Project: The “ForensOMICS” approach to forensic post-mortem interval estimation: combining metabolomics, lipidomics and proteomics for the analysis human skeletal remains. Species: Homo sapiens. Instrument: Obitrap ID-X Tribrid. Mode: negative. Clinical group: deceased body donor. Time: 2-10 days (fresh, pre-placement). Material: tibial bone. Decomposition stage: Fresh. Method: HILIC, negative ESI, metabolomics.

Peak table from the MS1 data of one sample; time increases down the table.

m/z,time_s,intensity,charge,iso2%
691.501,254,9.4e4,1,-
917.170,254,4.0e4,1,42
871.180,254,3.9e4,1,53
709.486,254,3.4e4,-,-
794.166,254,1.1e5,-,-
495.366,254,3.8e4,1,-
823.183,255,6.5e4,1,17
751.569,256,5.9e4,-,-
778.511,256,4.1e4,1,-
505.330,257,1.2e5,-,-
619.307,257,3.1e4,1,-
793.581,260,1.2e5,-,-
1009.673,260,3.2e4,-,-
717.516,260,1.0e5,1,15
656.883,261,4.3e4,-,-
1019.699,261,7.9e4,1,-
794.584,261,7.7e4,-,-
445.258,262,1.2e5,-,-
657.448,262,8.2e4,-,-
658.451,262,6.3e4,1,-
625.466,264,5.2e4,1,-
507.367,265,5.9e4,-,-
361.124,265,4.3e4,1,-
781.454,266,5.7e4,1,-
772.560,266,3.6e4,-,-
778.589,267,8.4e4,-,-
1003.704,268,6.0e4,1,-
442.892,268,5.7e4,-,-
669.490,268,1.1e5,1,-
771.560,268,4.4e4,-,-
846.581,269,3.0e4,1,-
651.482,270,1.2e5,1,-
729.550,270,3.2e4,-,-
954.211,270,3.1e4,1,48
686.481,271,4.4e4,-,-
656.823,272,4.4e4,-,-
776.573,272,3.6e4,-,-
1029.207,272,3.2e4,-,-
761.479,272,3.0e4,1,-
804.605,272,1.0e5,-,-
807.469,272,9.3e4,1,-
1030.208,272,3.6e4,1,55
684.467,273,1.3e5,1,-
662.839,274,3.5e4,-,-
1153.716,274,6.5e4,-,-
775.570,274,6.2e4,-,-
801.585,276,6.2e4,1,-
1154.719,276,3.8e4,-,-
583.375,277,4.7e4,1,50
724.809,277,3.5e4,-,-
765.584,277,3.3e4,1,-
522.320,279,1.2e5,1,-
573.317,279,4.2e4,-,-
1135.702,279,3.5e4,1,-
607.327,279,3.1e4,-,-
495.302,280,3.8e4,-,-
713.502,280,2.9e4,-,-
791.474,281,5.1e4,1,-
809.480,281,3.6e4,-,-
669.467,282,3.5e4,-,-
755.565,284,1.0e5,1,-
636.458,284,3.2e4,1,-
705.516,284,1.1e5,1,-
412.121,284,7.8e4,-,-
779.554,284,5.8e4,1,-
446.261,284,3.6e4,-,-
779.601,287,1.5e5,1,15
1119.709,287,3.7e4,1,-
461.304,287,4.7e4,1,-
871.651,289,4.3e4,1,-
1165.716,289,3.2e4,1,-
675.481,290,5.7e4,1,-
692.472,290,5.4e4,-,-
761.543,291,4.6e4,1,-
665.453,291,3.6e4,-,-
575.354,293,6.8e4,1,-
621.344,294,1.5e5,1,10
546.378,294,4.0e4,-,-
460.354,295,7.9e4,-,-
605.334,295,4.9e4,-,-
765.583,295,4.4e4,1,-
735.528,296,5.4e4,1,-
795.596,296,1.5e5,1,19
505.330,296,8.9e4,1,-
578.866,297,4.5e4,-,-
491.248,298,3.2e4,-,-
791.601,299,3.7e4,1,-
643.477,301,3.7e4,-,-
821.612,302,1.4e5,1,19
996.699,302,4.0e4,-,-
609.450,302,3.3e4,1,-
642.484,302,2.9e4,-,-
761.542,304,6.9e4,1,-
540.352,304,6.2e4,1,-
665.453,304,3.1e4,-,-
692.472,305,6.8e4,-,-
513.333,305,6.3e4,-,-
637.339,305,3.7e4,1,-
675.481,306,5.7e4,-,-
1021.714,308,8.1e4,1,-
778.589,308,5.3e4,-,-
458.419,308,3.2e4,-,-
1037.707,309,3.1e4,-,-
588.895,310,9.2e4,-,-
991.189,311,5.4e4,1,75
867.183,312,1.4e5,1,104
945.198,312,4.0e4,1,65
889.661,312,4.0e4,1,-
730.826,313,3.5e4,-,-
455.248,315,8.3e4,-,-
1005.719,315,1.1e5,1,-
777.585,315,8.5e4,-,-
807.624,316,5.1e4,-,-
878.582,316,3.6e4,1,-
505.330,317,1.4e5,1,-
495.302,317,5.1e4,1,-
804.605,318,4.8e4,-,-
659.508,319,7.0e4,1,-
460.328,319,6.6e4,-,-
991.480,319,6.3e4,1,-
709.504,319,5.0e4,1,52
849.489,319,4.4e4,1,-
771.496,319,4.1e4,-,-
777.490,319,3.7e4,1,-
803.601,320,8.0e4,-,-
873.667,320,4.8e4,1,-
1059.468,320,3.1e4,1,-
923.493,320,7.6e4,1,18
985.463,320,3.2e4,1,-
917.476,320,3.0e4,1,-
783.469,322,6.0e4,1,31
1179.732,323,1.2e5,1,26
671.494,324,1.1e5,-,-
621.435,324,5.9e4,1,-
365.341,325,3.4e4,-,-
763.495,327,9.0e4,-,-
949.508,327,8.4e4,1,17
1189.751,327,6.8e4,1,-
1017.495,327,4.6e4,1,-
875.504,327,4.3e4,1,-
797.511,327,3.8e4,1,-
1085.482,327,3.1e4,-,-
943.491,327,3.0e4,-,-
993.680,328,4.6e4,-,-
881.521,328,1.3e5,1,17
734.519,328,6.0e4,-,-
735.520,328,5.8e4,-,-
989.725,328,3.8e4,-,-
1191.765,329,7.0e4,1,31
685.522,329,6.2e4,1,-
1027.228,329,4.9e4,1,74
764.498,329,3.9e4,-,-
518.383,329,3.8e4,-,-
915.596,329,3.2e4,1,-
1103.226,330,3.5e4,1,93
654.501,332,1.4e5,-,-
479.372,332,1.1e5,1,-
767.474,332,3.3e4,1,-
446.375,332,1.1e5,1,-
643.469,332,7.2e4,1,-
749.544,332,4.7e4,1,-
781.572,332,3.5e4,-,-
976.675,333,3.7e4,-,-
789.586,333,9.8e4,1,22
772.374,334,8.6e4,1,-
1001.689,334,8.0e4,1,-
975.673,334,6.0e4,-,-
1018.681,334,4.5e4,-,-
674.511,336,3.5e4,1,-
793.490,337,9.6e4,1,21
753.547,337,3.7e4,1,-
640.838,337,3.0e4,-,-
672.487,337,2.9e4,-,-
540.352,339,8.4e4,1,-
504.863,339,4.2e4,-,-
431.351,339,3.2e4,-,-
513.333,340,1.1e5,1,31
651.481,340,4.5e4,-,-
637.339,340,3.7e4,1,-
543.436,340,7.1e4,1,-
640.423,340,4.4e4,1,-
516.417,341,7.7e4,1,-
816.605,343,5.2e4,1,-
815.601,344,9.3e4,-,-
677.497,345,1.3e5,1,-
791.475,345,5.0e4,-,-
771.563,345,4.0e4,-,-
685.340,345,3.0e4,-,-
694.488,346,1.2e5,-,-
409.309,346,1.1e5,1,-
667.469,346,6.9e4,-,-
789.537,346,4.4e4,1,-
853.601,346,3.2e4,1,-
751.570,346,3.1e4,1,-
542.432,347,9.7e4,-,-
703.513,347,5.2e4,-,-
569.451,348,9.9e4,1,-
666.438,348,4.6e4,1,-
544.430,348,3.0e4,-,-
986.698,348,2.9e4,-,-
